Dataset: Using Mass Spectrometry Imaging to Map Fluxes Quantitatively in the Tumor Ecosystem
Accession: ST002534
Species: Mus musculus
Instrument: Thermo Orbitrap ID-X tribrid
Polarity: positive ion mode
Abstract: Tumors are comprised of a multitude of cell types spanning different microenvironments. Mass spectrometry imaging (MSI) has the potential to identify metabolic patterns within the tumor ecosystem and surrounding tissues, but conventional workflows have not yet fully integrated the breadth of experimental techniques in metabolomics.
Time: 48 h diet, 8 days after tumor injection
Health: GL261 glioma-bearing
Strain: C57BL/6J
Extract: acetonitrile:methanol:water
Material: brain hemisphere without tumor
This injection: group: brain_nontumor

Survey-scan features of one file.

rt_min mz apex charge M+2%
9.13 104.117 9.4e3 - -
9.13 104.113 8.5e3 - -
9.13 104.098 7.9e3 - -
9.13 100.076 7.5e3 - -
9.13 147.076 7.3e3 - -
9.13 109.076 7.2e3 - -
9.13 93.045 6.4e3 - -
9.13 104.118 6.4e3 - -
9.13 614.772 5.9e3 - -
9.13 104.081 5.1e3 - -
9.13 113.071 5.1e3 - -
9.13 127.087 4.5e3 - -
9.13 104.095 4.4e3 - -
9.13 182.084 4.3e3 - -
9.13 104.136 3.7e3 - -
9.13 82.048 3.1e3 - -
9.16 173.477 2.9e4 - -
9.16 110.071 1.6e4 - -
9.16 116.143 8.6e3 - -
9.16 104.120 3.9e3 - -
9.20 523.998 4.5e4 - -
9.20 93.040 1.4e4 - -
9.20 86.096 9.0e3 - -
9.20 92.035 7.9e3 - -
9.23 341.003 2.5e4 - -
9.23 126.103 1.7e4 - -
9.23 90.091 1.6e4 - -
9.23 121.086 1.0e4 - -
9.23 87.044 9.4e3 - -
9.23 114.091 9.0e3 - -
9.23 83.060 8.7e3 - -
9.23 714.644 7.3e3 - -
9.23 123.100 6.8e3 - -
9.23 265.112 6.1e3 - -
9.23 148.060 5.7e3 - -
9.23 132.102 4.7e3 - -
9.26 109.076 2.0e4 - -
9.26 145.134 1.5e4 - -
9.26 131.118 8.7e3 - -
9.26 147.077 6.2e3 - -
9.26 516.967 5.1e3 - -
9.26 111.055 4.5e3 - -
9.29 177.975 1.3e4 - -
9.29 122.071 3.6e3 - -
9.32 164.128 6.0e3 - -
9.32 236.934 5.7e3 - -
9.32 204.089 3.5e3 - -
9.32 110.060 2.9e3 - -
9.32 258.110 2.3e3 - -
9.36 131.118 8.2e3 - -
9.36 113.107 6.3e3 - -
9.39 126.103 2.0e4 - -
9.39 80.049 1.8e4 - -
9.39 134.117 4.2e3 - -
9.42 184.073 1.2e4 - -
9.42 83.060 8.3e3 - -
9.42 82.048 3.0e3 - -
9.45 212.092 4.0e4 - -
9.45 138.091 1.7e4 - -
9.45 132.102 7.7e3 - -
9.45 273.955 6.6e3 - -
9.45 88.076 5.9e3 - -
9.45 234.077 5.6e3 - -
9.45 175.144 5.2e3 - -
9.45 72.081 4.3e3 - -
9.45 118.086 3.8e3 - -
9.45 195.088 2.9e3 - -
9.45 214.099 2.7e3 - -
9.45 232.929 2.5e3 - -
9.48 133.063 3.5e3 - -
9.52 97.076 3.7e3 - -
9.52 142.086 2.1e3 - -
9.55 105.045 1.5e4 - -
9.55 214.927 5.4e3 - -
9.58 90.091 1.3e4 - -
9.58 121.086 1.1e4 - -
9.58 137.046 3.3e3 - -
9.58 152.057 2.7e3 - -
9.58 129.066 2.1e3 - -
9.65 83.060 9.5e3 - -
9.65 123.964 9.1e3 - -
9.65 114.091 8.1e3 - -
9.65 191.091 5.0e3 - -
9.65 471.884 3.0e3 - -
9.68 203.150 2.2e4 - -
9.68 202.228 1.3e4 - -
9.68 158.154 7.1e3 - -
9.68 103.075 6.8e3 - -
9.68 116.071 5.9e3 - -
9.68 103.956 5.8e3 - -
9.68 88.076 5.2e3 - -
9.68 456.909 3.1e3 - -
9.68 159.113 2.9e3 - -
9.71 132.077 2.0e4 - -
9.71 112.050 8.3e3 - -
9.71 130.050 7.3e3 - -
9.71 164.128 6.1e3 - -
9.71 125.107 4.1e3 - -
9.71 592.825 2.8e3 - -
9.74 130.159 1.4e4 - -
9.74 393.907 1.0e4 - -
9.74 566.846 4.6e3 - -
9.74 154.061 2.8e3 - -
9.74 551.885 2.4e3 - -
9.78 394.891 4.7e4 1 -
9.78 212.092 3.2e4 - -
9.78 574.827 2.9e4 - -
9.78 306.082 1.5e4 - -
9.78 104.037 1.4e4 - -
9.78 178.975 1.4e4 - -
9.78 145.134 1.1e4 - -
9.78 152.071 8.9e3 - -
9.78 184.073 7.5e3 - -
9.78 131.118 7.0e3 - -
9.78 130.086 6.1e3 - -
9.78 188.070 6.0e3 - -
9.78 779.699 3.7e3 - -
9.78 124.076 3.3e3 - -
9.78 259.975 3.3e3 - -
9.78 198.149 2.1e3 - -
9.81 173.478 1.4e4 - -
9.81 158.154 8.0e3 - -
9.81 116.071 5.9e3 - -
9.81 120.065 3.0e3 - -
9.81 98.060 2.7e3 - -
9.81 189.123 2.3e3 - -
9.84 189.156 1.9e4 - -
9.84 304.066 9.1e3 - -
9.84 86.060 6.7e3 - -
9.84 100.112 3.8e3 - -
9.84 132.065 3.0e3 - -
9.84 180.102 2.4e3 - -
9.87 130.159 1.5e4 - -
9.87 132.077 1.3e4 - -
9.87 344.059 1.2e4 - -
9.87 130.086 1.1e4 - -
9.87 139.123 8.7e3 - -
9.87 130.050 7.9e3 - -
9.87 89.060 6.9e3 - -
9.87 367.135 6.7e3 - -
9.87 88.076 6.4e3 - -
9.87 95.060 6.0e3 - -
9.87 84.044 4.6e3 - -
9.87 148.060 4.6e3 - -
9.87 276.071 4.5e3 - -
9.87 714.810 4.2e3 - -
9.87 273.917 3.0e3 - -
9.87 575.828 2.7e3 - -
9.87 408.892 2.7e3 - -
9.91 750.791 1.3e4 - -
9.91 123.964 9.8e3 - -
9.91 190.107 9.7e3 - -
9.91 163.133 4.1e3 - -
9.91 75.055 3.4e3 - -
9.91 193.133 3.4e3 - -
9.91 80.024 3.1e3 - -
9.91 75.100 3.1e3 - -
9.91 394.883 3.0e3 - -
9.91 167.154 2.8e3 - -
9.91 108.068 2.3e3 - -
9.91 400.244 2.1e3 - -
9.94 352.928 4.1e4 - -
9.94 254.949 1.7e4 - -
9.94 115.087 9.7e3 - -
9.94 84.081 5.4e3 - -
9.94 228.196 2.2e3 - -
9.97 158.959 1.8e4 - -
9.97 112.051 9.0e3 - -
9.97 83.060 8.0e3 - -
9.97 236.934 6.7e3 - -
9.97 93.045 6.3e3 - -
9.97 89.060 6.0e3 - -
9.97 392.915 4.5e3 - -
9.97 90.055 3.7e3 - -
9.97 528.887 3.1e3 - -
9.97 530.904 2.8e3 - -
9.97 596.851 2.1e3 - -
10.00 177.975 1.1e4 - -
10.00 86.060 7.9e3 - -
10.00 116.143 4.7e3 - -
10.03 156.077 1.5e4 - -
10.03 99.055 4.6e3 - -
10.03 203.231 2.1e3 - -
10.07 90.021 3.1e3 - -
10.07 172.097 2.3e3 - -
10.10 132.102 5.6e3 - -
10.10 195.122 4.1e3 - -
10.10 170.117 4.1e3 - -
10.10 794.754 2.3e3 - -
10.10 199.956 2.1e3 - -
10.13 74.096 1.8e4 - -
10.13 110.071 9.7e3 - -
10.13 152.071 6.5e3 - -
10.13 89.060 5.3e3 - -
10.13 199.987 4.2e3 - -
10.13 280.994 3.6e3 - -
10.13 588.838 2.7e3 - -
10.13 290.269 2.5e3 - -
10.13 239.149 2.5e3 - -
10.16 123.080 5.1e3 - -
